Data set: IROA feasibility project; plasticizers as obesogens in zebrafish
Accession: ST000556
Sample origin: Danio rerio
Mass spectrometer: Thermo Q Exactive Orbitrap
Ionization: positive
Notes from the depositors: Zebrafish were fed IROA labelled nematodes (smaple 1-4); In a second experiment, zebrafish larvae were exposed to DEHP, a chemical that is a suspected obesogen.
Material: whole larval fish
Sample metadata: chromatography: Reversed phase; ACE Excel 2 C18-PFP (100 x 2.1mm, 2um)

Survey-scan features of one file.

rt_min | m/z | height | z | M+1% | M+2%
0.06 | 125.082 | 1.2e5 | - | - | -
0.06 | 140.057 | 2.9e5 | - | - | -
0.06 | 138.041 | 1.4e5 | - | - | -
0.06 | 119.517 | 8.8e4 | - | - | -
0.06 | 86.035 | 7.5e4 | - | - | -
0.06 | 197.000 | 2.6e5 | - | - | -
0.06 | 155.974 | 2.5e5 | - | - | -
0.06 | 119.025 | 2.1e5 | - | - | -
0.06 | 318.886 | 1.7e5 | - | - | -
0.06 | 216.649 | 1.6e5 | - | - | -
0.06 | 121.966 | 1.4e5 | - | - | -
0.06 | 88.051 | 1.4e5 | - | - | -
0.06 | 85.051 | 1.3e5 | - | - | -
0.06 | 119.523 | 1.1e5 | - | - | -
0.06 | 225.991 | 1.1e5 | - | - | -
0.06 | 125.071 | 1.6e5 | - | - | -
0.06 | 143.081 | 1.5e5 | - | - | -
0.06 | 165.113 | 1.3e5 | - | - | -
0.06 | 209.945 | 8.4e4 | - | - | -
0.07 | 327.918 | 3.0e5 | - | - | -
0.07 | 92.503 | 2.9e5 | - | - | -
0.07 | 168.988 | 2.8e5 | - | - | -
0.07 | 91.005 | 2.4e5 | - | - | -
0.07 | 113.518 | 2.2e5 | - | - | -
0.07 | 132.531 | 2.0e5 | - | - | -
0.07 | 104.512 | 1.6e5 | - | - | -
0.07 | 330.916 | 1.6e5 | - | - | -
0.07 | 88.004 | 1.6e5 | - | - | -
0.07 | 70.991 | 1.4e5 | - | - | -
0.07 | 226.012 | 1.4e5 | - | - | -
0.07 | 133.927 | 1.2e5 | - | - | -
0.07 | 118.028 | 1.0e5 | - | - | -
0.07 | 135.969 | 9.8e4 | - | - | -
0.07 | 232.967 | 9.1e4 | - | - | -
0.07 | 196.017 | 5.3e4 | - | - | -
0.07 | 105.021 | 4.1e4 | - | - | -
0.07 | 145.972 | 3.3e5 | - | - | -
0.07 | 300.920 | 3.3e5 | - | - | -
0.07 | 157.479 | 3.2e5 | - | - | -
0.07 | 153.993 | 3.0e5 | - | - | -
0.07 | 114.964 | 3.0e5 | - | - | -
0.07 | 72.937 | 2.9e5 | - | - | -
0.07 | 79.996 | 2.8e5 | - | - | -
0.07 | 246.861 | 2.6e5 | - | - | -
0.07 | 157.973 | 2.5e5 | - | - | -
0.07 | 326.919 | 2.5e5 | - | - | -
0.07 | 193.930 | 2.5e5 | - | - | -
0.07 | 96.515 | 2.2e5 | - | - | -
0.07 | 108.015 | 2.2e5 | - | - | -
0.07 | 136.468 | 2.2e5 | - | - | -
0.07 | 234.956 | 2.1e5 | - | - | -
0.07 | 142.991 | 2.1e5 | - | - | -
0.07 | 91.024 | 2.1e5 | - | - | -
0.07 | 138.495 | 2.0e5 | - | - | -
0.07 | 201.991 | 1.9e5 | - | - | -
0.07 | 138.980 | 1.8e5 | - | - | -
0.07 | 160.964 | 1.7e5 | - | - | -
0.07 | 72.081 | 1.5e5 | - | - | -
0.07 | 117.959 | 1.5e5 | - | - | -
0.07 | 190.978 | 1.4e5 | - | - | -
0.07 | 130.492 | 7.2e4 | - | - | -
0.07 | 97.076 | 5.5e4 | - | - | -
0.07 | 147.970 | 2.2e5 | - | - | -
0.07 | 223.987 | 1.6e5 | - | - | -
0.07 | 215.070 | 7.4e4 | - | - | -
0.08 | 130.522 | 2.7e5 | - | - | -
0.08 | 156.966 | 1.6e5 | - | - | -
0.08 | 149.988 | 1.5e5 | - | - | -
0.08 | 164.994 | 8.1e4 | - | - | -
0.08 | 119.089 | 7.7e4 | - | - | -
0.08 | 118.984 | 6.1e4 | - | - | -
0.08 | 218.984 | 4.7e4 | - | - | -
0.08 | 211.940 | 4.4e4 | - | - | -
0.08 | 81.045 | 4.0e4 | - | - | -
0.08 | 126.972 | 1.5e5 | - | - | -
0.08 | 195.993 | 1.5e5 | - | - | -
0.08 | 169.998 | 1.2e5 | - | - | -
0.08 | 167.998 | 1.2e5 | - | - | -
0.08 | 134.045 | 1.2e5 | - | - | -
0.08 | 75.055 | 9.6e4 | - | - | -
0.08 | 226.974 | 9.3e4 | - | - | -
0.08 | 161.003 | 6.3e4 | - | - | -
0.08 | 108.023 | 5.1e4 | - | - | -
0.08 | 117.934 | 4.9e4 | - | - | -
0.08 | 178.990 | 4.4e4 | - | - | -
0.08 | 149.956 | 4.2e4 | - | - | -
0.09 | 116.524 | 6.1e4 | - | - | -
0.09 | 125.964 | 5.6e4 | - | - | -
0.09 | 162.002 | 4.7e4 | - | - | -
0.09 | 184.485 | 4.3e4 | - | - | -
0.10 | 115.050 | 9.8e4 | - | - | -
0.10 | 143.040 | 1.8e5 | - | - | -
0.11 | 93.021 | 7.1e4 | - | - | -
0.11 | 84.045 | 5.1e4 | - | - | -
0.12 | 79.006 | 4.9e4 | - | - | -
0.12 | 172.977 | 8.5e4 | - | - | -
0.12 | 131.534 | 6.3e4 | - | - | -
0.13 | 113.034 | 6.4e4 | - | - | -
0.15 | 99.055 | 1.3e5 | - | - | -
0.15 | 161.969 | 1.2e5 | - | - | -
0.15 | 77.999 | 9.5e4 | - | - | -
0.15 | 101.034 | 8.4e4 | - | - | -
0.15 | 114.971 | 6.8e4 | - | - | -
0.15 | 104.045 | 4.1e4 | - | - | -
0.15 | 87.044 | 6.7e4 | - | - | -
0.15 | 152.947 | 5.0e4 | - | - | -
0.16 | 190.003 | 6.6e4 | - | - | -
0.17 | 186.956 | 1.8e5 | - | - | -
0.17 | 102.055 | 8.1e4 | - | - | -
0.18 | 74.060 | 3.2e5 | - | - | -
0.18 | 94.005 | 2.4e5 | - | - | -
0.18 | 88.039 | 1.1e5 | - | - | -
0.18 | 96.002 | 8.1e4 | - | - | -
0.18 | 115.075 | 6.5e4 | - | - | -
0.19 | 100.039 | 1.1e5 | 1 | 8 | -
0.20 | 90.976 | 1.1e5 | - | - | -
0.20 | 148.039 | 7.5e4 | - | - | -
0.20 | 79.520 | 6.0e4 | - | - | -
0.21 | 101.059 | 6.8e4 | - | - | -
0.24 | 88.076 | 1.3e5 | - | - | -
0.26 | 118.050 | 4.8e4 | - | - | -
0.26 | 177.980 | 5.8e4 | - | - | -
0.27 | 119.081 | 1.6e5 | 1 | 6 | -
0.27 | 129.963 | 4.1e4 | - | - | -
0.30 | 226.951 | 5.4e4 | - | - | -
0.30 | 127.967 | 6.3e4 | - | - | -
0.31 | 157.973 | 8.4e4 | - | - | -
0.32 | 90.976 | 1.2e5 | - | - | -
0.42 | 167.977 | 6.7e4 | - | - | -
0.43 | 193.989 | 6.2e4 | - | - | -
0.46 | 88.076 | 1.3e5 | - | - | -
0.50 | 120.077 | 7.9e4 | - | - | -
0.50 | 83.022 | 2.6e5 | - | - | -
0.55 | 98.984 | 2.3e5 | - | - | -
0.55 | 141.978 | 7.5e4 | - | - | -
0.55 | 152.997 | 1.3e5 | - | - | -
0.55 | 124.019 | 4.7e4 | - | - | -
0.55 | 119.040 | 4.7e4 | - | - | -
0.55 | 121.072 | 4.6e4 | - | - | -
0.55 | 149.013 | 3.9e4 | - | - | -
0.56 | 97.008 | 2.8e5 | - | - | -
0.56 | 198.001 | 1.9e5 | - | - | -
0.56 | 83.037 | 1.5e5 | - | - | -
0.56 | 161.050 | 1.4e5 | - | - | -
0.56 | 138.034 | 1.2e5 | - | - | -
0.56 | 174.984 | 1.1e5 | - | - | -
0.56 | 184.969 | 9.2e4 | - | - | -
0.56 | 116.976 | 7.9e4 | - | - | -
0.56 | 199.029 | 7.2e4 | - | - | -
0.56 | 166.029 | 7.1e4 | - | - | -
0.56 | 201.992 | 7.0e4 | - | - | -
0.56 | 134.003 | 5.9e4 | - | - | -
0.56 | 116.966 | 5.3e4 | - | - | -
0.56 | 140.982 | 5.1e4 | - | - | -
0.56 | 134.987 | 2.3e5 | - | - | -
0.56 | 207.985 | 1.0e5 | - | - | -
0.56 | 106.008 | 9.5e4 | - | - | -
0.57 | 179.990 | 9.0e4 | - | - | -
0.57 | 88.981 | 6.0e4 | - | - | -
0.57 | 93.023 | 7.5e4 | - | - | -
0.57 | 198.209 | 5.1e4 | - | - | -
0.57 | 204.027 | 4.8e4 | - | - | -
0.57 | 215.982 | 4.5e4 | - | - | -
0.57 | 164.040 | 4.0e4 | - | - | -
0.58 | 84.038 | 2.7e5 | - | - | -
0.58 | 215.993 | 2.3e5 | - | - | -
0.58 | 231.970 | 2.2e5 | - | - | -
0.58 | 155.030 | 1.3e5 | - | - | -
0.58 | 104.030 | 1.1e5 | - | - | -
0.58 | 187.056 | 7.0e4 | - | - | -
0.58 | 224.955 | 6.9e4 | - | - | -
0.58 | 125.038 | 4.7e4 | - | - | -
0.58 | 71.029 | 2.4e5 | - | - | -
0.58 | 124.500 | 2.3e5 | - | - | -
0.58 | 74.032 | 1.8e5 | - | - | -
0.58 | 208.955 | 1.6e5 | - | - | -
0.58 | 147.024 | 1.6e5 | - | - | -
0.58 | 139.527 | 1.4e5 | - | - | -
0.58 | 170.041 | 1.1e5 | - | - | -
0.58 | 267.927 | 8.0e4 | - | - | -
0.58 | 77.020 | 7.7e4 | - | - | -
0.58 | 274.948 | 6.1e4 | - | - | -
0.58 | 155.504 | 5.8e4 | - | - | -
0.58 | 154.497 | 3.0e5 | - | - | -
0.58 | 223.989 | 2.9e5 | 1 | 22 | 14
0.58 | 243.000 | 2.4e5 | - | - | -
0.58 | 99.003 | 2.2e5 | - | - | -
0.58 | 80.016 | 2.1e5 | - | - | -
0.58 | 243.996 | 2.0e5 | - | - | -
0.58 | 126.983 | 1.9e5 | - | - | -
0.58 | 211.002 | 1.9e5 | - | - | -
0.58 | 106.539 | 1.7e5 | - | - | -
0.58 | 119.001 | 1.5e5 | - | - | -
0.58 | 114.478 | 1.4e5 | - | - | -
0.58 | 140.961 | 1.4e5 | - | - | -
0.58 | 203.034 | 1.2e5 | - | - | -
0.58 | 192.940 | 1.2e5 | - | - | -
0.58 | 80.988 | 1.0e5 | - | - | -
0.58 | 271.916 | 9.9e4 | - | - | -
0.58 | 328.896 | 9.3e4 | - | - | -
